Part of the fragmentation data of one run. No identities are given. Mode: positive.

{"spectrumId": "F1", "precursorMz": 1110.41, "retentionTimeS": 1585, "mz": [765.28,978.34,1048.36,1066.34,1082.34,1092.32,1110.35], "intensity": [6,7,4,100,10,19,15]}

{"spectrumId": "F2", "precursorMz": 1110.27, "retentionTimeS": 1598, "mz": [765.22,967.22,978.33,1048.34,1066.35,1082.26,1092.27,1110.30], "intensity": [7,5,9,4,100,8,17,12]}

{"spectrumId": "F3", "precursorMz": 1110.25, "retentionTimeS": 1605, "mz": [765.21,978.34,1038.37,1066.35,1082.31,1092.34,1110.39], "intensity": [6,12,5,100,9,20,13]}

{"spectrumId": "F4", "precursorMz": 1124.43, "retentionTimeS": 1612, "mz": [881.20,992.40,1062.42,1080.37,1096.25,1106.30,1124.37], "intensity": [4,4,6,100,8,16,22]}

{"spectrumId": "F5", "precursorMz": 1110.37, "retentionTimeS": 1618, "mz": [765.09,978.32,1048.33,1066.33,1082.32,1092.31,1110.37], "intensity": [5,6,6,100,6,14,16]}

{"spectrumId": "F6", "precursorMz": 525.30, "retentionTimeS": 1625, "mz": [435.32,495.31,496.29,507.19,508.23,525.24], "intensity": [6,16,5,100,43,61]}

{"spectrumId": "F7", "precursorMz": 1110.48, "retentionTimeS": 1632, "mz": [765.15,865.30,967.12,978.25,1048.34,1066.35,1082.34,1092.36,1110.34], "intensity": [5,4,4,7,5,100,10,22,31]}

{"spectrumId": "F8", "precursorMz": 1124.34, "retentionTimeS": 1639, "mz": [779.18,879.22,881.28,992.35,1062.34,1080.33,1096.36,1106.34,1124.38], "intensity": [7,4,4,10,9,100,6,19,14]}

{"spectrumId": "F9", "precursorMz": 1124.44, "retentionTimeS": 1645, "mz": [779.21,881.23,992.34,1052.48,1062.43,1080.34,1096.30,1106.32,1124.36], "intensity": [6,4,8,4,6,100,9,15,19]}

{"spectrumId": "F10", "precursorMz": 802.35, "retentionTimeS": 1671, "mz": [464.01,520.15,521.04,545.17,546.06,740.47,758.36,759.32,784.35,785.39,802.34], "intensity": [3,7,1,2,1,1,9,1,17,7,100]}

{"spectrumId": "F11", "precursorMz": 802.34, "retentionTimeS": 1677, "mz": [458.12,464.17,502.12,520.10,521.12,545.28,546.26,684.03,758.32,759.35,784.33,785.32,802.34], "intensity": [1,4,1,6,1,2,1,1,5,2,15,7,100]}

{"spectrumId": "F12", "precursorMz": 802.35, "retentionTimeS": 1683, "mz": [464.11,502.13,520.11,521.08,545.28,546.24,740.51,758.35,759.37,784.37,785.37,802.32], "intensity": [5,1,8,1,3,1,1,6,2,20,7,100]}

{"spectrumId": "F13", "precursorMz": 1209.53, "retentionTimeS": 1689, "mz": [1137.60,1149.61,1177.54,1181.54,1209.57], "intensity": [7,12,100,31,21]}

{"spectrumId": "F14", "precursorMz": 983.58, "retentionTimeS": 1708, "mz": [531.24,616.45,689.33,743.53,772.47,802.52,856.44,869.47,939.68,955.53,983.54], "intensity": [1,1,8,3,1,2,19,1,4,21,100]}

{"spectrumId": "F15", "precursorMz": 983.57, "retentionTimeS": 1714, "mz": [616.33,689.42,743.39,772.40,774.45,802.45,810.40,855.90,856.55,869.45,885.32,939.51,955.57,983.53], "intensity": [1,5,2,1,1,3,1,1,17,1,1,3,20,100]}

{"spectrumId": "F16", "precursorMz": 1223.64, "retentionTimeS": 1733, "mz": [1151.62,1163.59,1191.60,1195.59,1223.60], "intensity": [8,14,100,39,35]}

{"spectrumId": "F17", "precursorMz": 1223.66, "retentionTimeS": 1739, "mz": [1151.58,1159.63,1163.56,1191.58,1195.56,1223.62], "intensity": [9,5,12,100,32,32]}

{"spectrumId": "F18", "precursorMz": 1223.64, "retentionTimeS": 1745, "mz": [1151.60,1163.59,1191.59,1195.53,1223.59], "intensity": [7,12,100,31,30]}

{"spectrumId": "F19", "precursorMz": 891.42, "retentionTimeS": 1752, "mz": [529.06,559.01,560.06,597.11,700.21,716.13,744.20,745.20,762.26,763.19,847.27,873.22,874.22,891.24], "intensity": [7,21,5,11,8,11,20,6,20,10,12,29,12,100]}

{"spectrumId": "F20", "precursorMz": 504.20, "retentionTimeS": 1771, "mz": [401.12,417.13,445.13], "intensity": [45,100,19]}

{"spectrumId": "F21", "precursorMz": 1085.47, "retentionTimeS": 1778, "mz": [761.27,1011.49,1041.45,1055.47,1057.42,1067.45,1085.51], "intensity": [6,5,100,16,5,20,20]}

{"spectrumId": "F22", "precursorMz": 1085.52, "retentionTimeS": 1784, "mz": [761.38,1011.54,1041.48,1055.46,1057.48,1067.44,1085.43], "intensity": [5,6,100,15,8,18,17]}

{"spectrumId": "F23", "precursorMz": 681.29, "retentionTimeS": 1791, "mz": [467.13,509.19,527.13,571.28,575.17,589.16,603.27,621.21,663.19,681.21], "intensity": [5,23,100,6,6,34,40,25,70,7]}

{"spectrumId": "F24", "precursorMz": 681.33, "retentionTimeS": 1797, "mz": [435.21,449.14,467.20,509.23,527.16,589.22,603.24,621.24,663.24,681.33], "intensity": [7,7,5,18,100,35,39,35,67,9]}

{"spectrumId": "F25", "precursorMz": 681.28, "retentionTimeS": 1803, "mz": [435.10,449.08,467.24,509.12,527.17,575.32,589.22,603.25,621.28,663.21,681.25], "intensity": [7,5,4,17,100,8,42,50,30,72,8]}

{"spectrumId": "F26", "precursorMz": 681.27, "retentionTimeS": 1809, "mz": [449.13,509.18,511.26,527.19,575.19,589.22,603.24,621.25,663.21,681.29], "intensity": [9,28,5,94,5,29,44,34,100,11]}

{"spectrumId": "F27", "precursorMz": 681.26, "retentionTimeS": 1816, "mz": [434.97,449.12,509.14,511.12,527.12,544.88,589.20,603.27,621.21,663.24,681.32], "intensity": [7,10,18,5,100,12,26,48,23,66,31]}

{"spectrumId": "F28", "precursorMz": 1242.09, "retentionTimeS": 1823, "mz": [833.48,861.27,932.94,941.23,942.39,1029.44,1140.58,1165.85,1188.68,1209.46,1210.35,1211.22,1232.07,1242.06], "intensity": [7,7,12,8,8,8,8,11,21,19,30,7,13,100]}

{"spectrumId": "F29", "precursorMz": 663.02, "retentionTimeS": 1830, "mz": [390.84,458.89,526.80,594.73], "intensity": [4,100,13,60]}

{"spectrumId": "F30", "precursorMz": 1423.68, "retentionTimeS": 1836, "mz": [1056.35,1083.29,1119.38,1189.71,1286.84,1290.18,1290.80,1354.88,1359.65,1364.68,1377.36,1379.35,1391.47,1423.82], "intensity": [41,41,46,44,100,45,70,57,55,36,42,54,52,59]}

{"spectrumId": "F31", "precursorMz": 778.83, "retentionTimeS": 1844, "mz": [434.66,523.22,558.74,642.97,652.32,670.58,675.53,697.01,710.17,710.99,738.19,750.26,761.16,779.09], "intensity": [5,7,4,100,7,8,7,5,14,30,12,5,5,56]}

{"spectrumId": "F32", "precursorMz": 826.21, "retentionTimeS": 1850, "mz": [688.99,723.25,757.01,767.12,826.31], "intensity": [6,100,5,39,55]}

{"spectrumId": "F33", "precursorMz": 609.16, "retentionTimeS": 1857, "mz": [515.34,531.21,559.10,563.16,577.09,591.09,609.23], "intensity": [7,37,14,4,7,100,14]}

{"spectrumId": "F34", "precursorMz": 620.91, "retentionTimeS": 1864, "mz": [453.12,527.33,528.24,529.19,530.26,563.20,603.17,621.19], "intensity": [6,6,11,48,10,100,7,51]}

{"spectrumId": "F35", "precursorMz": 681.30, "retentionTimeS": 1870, "mz": [449.15,509.22,527.19,575.19,589.23,603.26,621.27,663.23,681.34], "intensity": [8,22,74,4,32,47,24,100,15]}

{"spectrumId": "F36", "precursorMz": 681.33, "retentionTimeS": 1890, "mz": [449.13,467.19,509.18,527.17,575.32,589.23,603.23,621.24,663.20,681.36], "intensity": [7,4,16,100,4,34,44,29,66,11]}

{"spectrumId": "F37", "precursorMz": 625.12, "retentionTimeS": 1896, "mz": [521.25,537.28,538.19,547.17,565.17,566.08,581.18,607.12,625.28], "intensity": [22,13,100,5,48,9,54,76,7]}

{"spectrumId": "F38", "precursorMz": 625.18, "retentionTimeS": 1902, "mz": [477.32,503.10,521.21,537.34,538.20,547.13,565.19,566.07,581.19,606.17,607.11], "intensity": [4,4,22,13,100,7,47,11,48,8,81]}

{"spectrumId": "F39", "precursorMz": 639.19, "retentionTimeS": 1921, "mz": [494.25,521.16,537.25,538.16,547.29,565.17,566.09,593.08,595.09,611.08,621.10], "intensity": [4,19,18,100,5,50,7,5,59,6,72]}

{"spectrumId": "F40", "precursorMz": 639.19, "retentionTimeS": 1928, "mz": [521.15,537.32,538.15,547.08,565.09,566.03,595.14,621.10], "intensity": [24,16,100,8,43,11,51,65]}

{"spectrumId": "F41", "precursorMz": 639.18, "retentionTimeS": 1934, "mz": [521.13,537.23,538.15,547.23,565.12,566.11,595.14,611.09,621.08], "intensity": [22,22,100,5,56,12,70,7,83]}

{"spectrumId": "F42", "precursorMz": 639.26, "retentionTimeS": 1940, "mz": [503.15,521.12,537.29,538.17,547.14,565.13,566.08,592.90,595.10,621.03,639.30], "intensity": [5,22,17,100,7,42,8,7,54,84,8]}

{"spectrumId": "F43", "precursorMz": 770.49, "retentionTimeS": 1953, "mz": [362.67,430.60,498.50,566.58,600.88,607.21,634.28,683.38,702.32,726.17,730.67,746.83,751.16,770.38], "intensity": [8,39,44,27,8,9,39,7,35,11,10,10,20,100]}

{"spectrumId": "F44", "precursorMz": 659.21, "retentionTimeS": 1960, "mz": [537.22,569.10,583.18,585.20,586.14,587.15,613.11,614.53,615.26,627.08,641.17,659.14], "intensity": [6,8,3,7,2,5,50,5,3,2,13,100]}

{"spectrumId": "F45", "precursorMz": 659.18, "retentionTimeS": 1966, "mz": [537.19,569.15,583.17,585.14,586.22,587.17,601.06,613.11,614.22,615.21,627.16,641.14,659.14], "intensity": [7,12,5,10,4,12,3,55,3,7,7,22,100]}

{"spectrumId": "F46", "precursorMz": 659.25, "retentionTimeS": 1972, "mz": [537.22,569.01,585.27,586.06,587.22,599.13,600.19,613.14,614.23,615.12,627.12,628.22,641.15,659.14], "intensity": [4,3,3,3,6,3,2,49,6,6,13,2,16,100]}

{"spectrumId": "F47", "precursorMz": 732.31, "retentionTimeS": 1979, "mz": [629.35,673.27,732.53], "intensity": [100,44,21]}

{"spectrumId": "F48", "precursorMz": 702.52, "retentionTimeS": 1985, "mz": [362.50,400.81,430.58,431.77,498.59,566.64,610.28,617.39,634.59,677.96,702.26], "intensity": [18,3,79,4,31,36,8,4,19,7,100]}

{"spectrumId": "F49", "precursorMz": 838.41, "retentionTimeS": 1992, "mz": [430.67,455.18,553.17,566.50,583.32,634.51,675.04,702.46,791.80,801.44,819.54,826.43,832.84,838.51], "intensity": [6,4,3,9,6,19,3,32,2,3,6,2,3,100]}

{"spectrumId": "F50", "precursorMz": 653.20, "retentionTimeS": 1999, "mz": [535.18,551.21,552.19,561.27,579.19,607.19,609.23,634.09,635.12,653.27], "intensity": [28,8,44,5,17,4,29,4,100,11]}

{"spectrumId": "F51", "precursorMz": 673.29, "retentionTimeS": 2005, "mz": [533.33,537.23,583.16,599.22,600.22,601.26,615.19,627.17,628.26,629.06,655.24,673.18], "intensity": [3,2,6,7,3,3,1,29,3,3,9,100]}

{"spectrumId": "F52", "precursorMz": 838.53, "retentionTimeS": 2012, "mz": [294.54,362.57,376.89,430.65,498.61,566.50,634.54,702.32,703.37,770.39,812.93,821.39,823.59,838.62], "intensity": [3,7,3,31,12,41,28,58,3,24,3,4,6,100]}

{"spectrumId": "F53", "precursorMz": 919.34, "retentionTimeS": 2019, "mz": [471.05,543.07,603.16,663.23,859.29,860.30,919.36], "intensity": [6,5,58,11,100,5,30]}

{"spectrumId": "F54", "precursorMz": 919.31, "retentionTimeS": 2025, "mz": [471.17,517.23,543.03,603.12,663.14,859.32,860.32,919.34], "intensity": [7,15,6,100,22,52,5,44]}

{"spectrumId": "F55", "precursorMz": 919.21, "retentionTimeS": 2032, "mz": [471.06,517.23,543.12,603.15,663.20,859.31,917.62,919.32], "intensity": [14,41,5,100,48,40,4,49]}

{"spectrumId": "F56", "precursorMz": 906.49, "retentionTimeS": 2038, "mz": [430.59,498.45,566.36,634.41,679.12,702.41,769.22,770.39,838.52,839.78,887.68,888.43,889.18,906.43], "intensity": [26,26,25,84,24,57,11,34,17,8,26,12,10,100]}

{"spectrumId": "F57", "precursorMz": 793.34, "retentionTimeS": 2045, "mz": [491.19,492.41,517.22,543.23,793.32], "intensity": [19,2,4,6,100]}

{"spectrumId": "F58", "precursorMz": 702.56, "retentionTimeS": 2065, "mz": [226.46,294.43,362.70,410.08,430.58,498.50,519.40,566.37,634.34,642.95,671.06,674.08,687.91,702.33], "intensity": [9,5,16,6,81,15,5,69,13,7,6,5,6,100]}

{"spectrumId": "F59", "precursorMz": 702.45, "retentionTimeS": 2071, "mz": [330.33,362.36,430.54,431.99,450.89,498.47,566.52,582.21,634.49,638.88,656.46,664.38,675.22,702.48], "intensity": [17,17,100,5,7,35,50,11,9,11,6,11,10,85]}

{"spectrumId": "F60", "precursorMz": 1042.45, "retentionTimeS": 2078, "mz": [784.52,785.18,952.31,968.41,997.50,1012.27,1028.00,1040.63,1042.75], "intensity": [5,5,6,7,21,12,10,9,100]}

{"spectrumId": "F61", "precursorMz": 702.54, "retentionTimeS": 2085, "mz": [362.60,430.64,433.05,498.69,564.12,566.41,609.92,633.93,634.58,667.00,670.93,683.81,688.72,702.44], "intensity": [12,100,6,25,6,78,6,6,29,19,10,6,6,75]}

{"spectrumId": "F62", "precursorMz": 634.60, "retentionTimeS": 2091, "mz": [226.64,362.59,430.39,498.68,524.59,531.34,557.22,566.33,606.55,617.09,634.20], "intensity": [3,5,25,21,2,11,6,25,5,10,100]}

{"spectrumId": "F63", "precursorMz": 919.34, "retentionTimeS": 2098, "mz": [406.89,471.03,543.04,603.17,604.20,663.14,859.33,860.45,919.34], "intensity": [4,63,5,63,5,36,66,9,100]}

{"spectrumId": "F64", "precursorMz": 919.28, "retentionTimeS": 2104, "mz": [471.07,543.00,603.19,604.24,663.17,804.12,859.29,860.35,871.83,919.35], "intensity": [98,5,78,11,41,4,93,7,5,100]}

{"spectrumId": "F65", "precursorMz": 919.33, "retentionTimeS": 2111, "mz": [321.00,471.10,534.90,543.19,603.11,604.10,663.09,859.27,860.34,919.31], "intensity": [4,57,3,9,48,5,27,60,6,100]}

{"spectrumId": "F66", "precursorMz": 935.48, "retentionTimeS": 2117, "mz": [659.41,660.44,679.37,935.47], "intensity": [20,3,5,100]}

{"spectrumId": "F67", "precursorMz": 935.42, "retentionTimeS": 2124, "mz": [659.36,660.33,679.32,680.25,773.60,935.47], "intensity": [19,3,4,1,1,100]}

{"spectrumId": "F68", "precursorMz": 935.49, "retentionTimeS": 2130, "mz": [659.32,660.40,679.31,680.40,935.43], "intensity": [20,6,7,1,100]}

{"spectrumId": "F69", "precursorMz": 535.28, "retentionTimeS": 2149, "mz": [435.29,462.38,506.23,507.22,508.24,517.23,518.31,535.23], "intensity": [1,1,1,13,5,1,1,100]}

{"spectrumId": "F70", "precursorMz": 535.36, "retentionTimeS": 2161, "mz": [435.30,507.22,508.17,517.33,535.21], "intensity": [1,12,3,1,100]}

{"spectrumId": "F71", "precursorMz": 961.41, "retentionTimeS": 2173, "mz": [659.35,660.35,705.33,961.53], "intensity": [27,5,7,100]}

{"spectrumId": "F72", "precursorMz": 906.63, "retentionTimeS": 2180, "mz": [362.52,430.68,498.45,566.52,629.15,634.59,702.45,769.85,770.56,838.12,875.65,887.15,905.06,906.52], "intensity": [10,17,29,27,4,55,55,5,53,23,6,5,30,100]}

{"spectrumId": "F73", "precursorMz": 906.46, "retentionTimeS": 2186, "mz": [362.36,498.54,566.74,634.42,649.29,700.15,702.54,757.62,770.42,815.13,838.38,884.50,887.91,906.54], "intensity": [5,16,11,31,4,4,18,5,38,6,18,9,6,100]}

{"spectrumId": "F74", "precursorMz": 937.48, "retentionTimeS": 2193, "mz": [659.36,660.45,681.35,775.44,937.50], "intensity": [20,4,4,1,100]}

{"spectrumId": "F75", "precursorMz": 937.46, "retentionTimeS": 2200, "mz": [659.34,660.45,681.28,775.50,937.50], "intensity": [28,4,7,1,100]}

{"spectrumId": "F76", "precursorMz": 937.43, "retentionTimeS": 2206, "mz": [659.34,660.37,681.38,937.51], "intensity": [27,5,6,100]}

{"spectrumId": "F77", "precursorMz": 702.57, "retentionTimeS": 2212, "mz": [215.56,361.66,362.65,430.57,498.65,566.53,576.27,633.89,634.56,640.78,670.12], "intensity": [5,9,6,100,51,84,6,5,5,7,8]}

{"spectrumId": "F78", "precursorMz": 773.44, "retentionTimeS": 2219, "mz": [497.25,517.25,773.39], "intensity": [16,4,100]}

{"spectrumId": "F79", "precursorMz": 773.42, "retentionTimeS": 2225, "mz": [497.25,517.25,773.40], "intensity": [15,3,100]}

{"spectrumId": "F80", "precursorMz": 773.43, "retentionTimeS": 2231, "mz": [497.25,498.18,517.24,773.42], "intensity": [17,1,4,100]}

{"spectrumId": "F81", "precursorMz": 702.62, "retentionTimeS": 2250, "mz": [294.60,362.59,430.51,498.58,505.24,566.50,634.52,691.10,702.35], "intensity": [6,18,100,29,5,71,18,5,75]}

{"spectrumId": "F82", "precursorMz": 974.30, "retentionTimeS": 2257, "mz": [551.15,566.59,594.29,634.55,702.55,770.65,824.85,931.55,945.12,956.34,959.02,964.81,974.54], "intensity": [3,14,4,12,24,12,6,1,4,4,3,10,100]}

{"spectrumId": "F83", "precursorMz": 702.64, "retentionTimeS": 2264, "mz": [304.22,362.57,430.55,498.57,566.52,634.45,674.13,702.59], "intensity": [6,22,100,39,59,20,4,64]}

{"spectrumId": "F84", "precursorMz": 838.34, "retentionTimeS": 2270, "mz": [410.84,430.51,589.08,602.09,651.21,678.81,702.38,759.63,770.54,787.93,805.31,810.01,814.91,838.64], "intensity": [2,2,2,2,1,2,5,2,2,2,4,2,12,100]}

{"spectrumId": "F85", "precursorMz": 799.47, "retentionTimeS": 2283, "mz": [497.26,543.27,741.68,799.40], "intensity": [11,2,1,100]}

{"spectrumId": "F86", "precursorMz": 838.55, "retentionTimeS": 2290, "mz": [320.18,362.40,430.69,498.41,556.16,566.57,634.50,702.48,734.93,746.18,770.47,779.75,820.58,838.66], "intensity": [5,10,9,9,4,34,22,36,3,3,20,3,5,100]}

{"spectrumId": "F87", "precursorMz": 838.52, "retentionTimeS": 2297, "mz": [430.61,497.84,498.62,561.23,566.49,634.49,701.87,702.58,751.07,770.30,801.45,820.11,826.29,838.51], "intensity": [17,5,6,4,36,7,7,22,6,10,3,5,3,100]}

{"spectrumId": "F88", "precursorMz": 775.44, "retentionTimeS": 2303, "mz": [497.24,498.26,519.28,775.37], "intensity": [21,1,6,100]}

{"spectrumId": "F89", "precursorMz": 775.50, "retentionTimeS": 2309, "mz": [497.23,498.19,519.14,775.38], "intensity": [16,1,3,100]}

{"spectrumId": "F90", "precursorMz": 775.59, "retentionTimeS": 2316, "mz": [497.26,498.23,519.25,775.40], "intensity": [18,1,4,100]}

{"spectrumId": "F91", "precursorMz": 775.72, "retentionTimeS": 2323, "mz": [475.44,497.28,498.26,519.27,775.43], "intensity": [1,19,1,4,100]}

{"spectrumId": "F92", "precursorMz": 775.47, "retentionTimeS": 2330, "mz": [475.16,497.22,498.24,519.18,775.41], "intensity": [1,17,2,4,100]}

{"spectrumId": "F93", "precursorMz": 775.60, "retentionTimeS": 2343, "mz": [475.27,497.27,498.26,519.28,775.42], "intensity": [1,15,1,4,100]}

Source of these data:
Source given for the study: six distinct collections of cyanobacteria
Instrument: LCQ Classic
Preparation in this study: Cyanobacterial extracts fractionated into nine fractions by polarity; LC-MS/MS on an LCQ Classic.
Project: Molecular networking as a dereplication strategy-Figure 3
MassIVE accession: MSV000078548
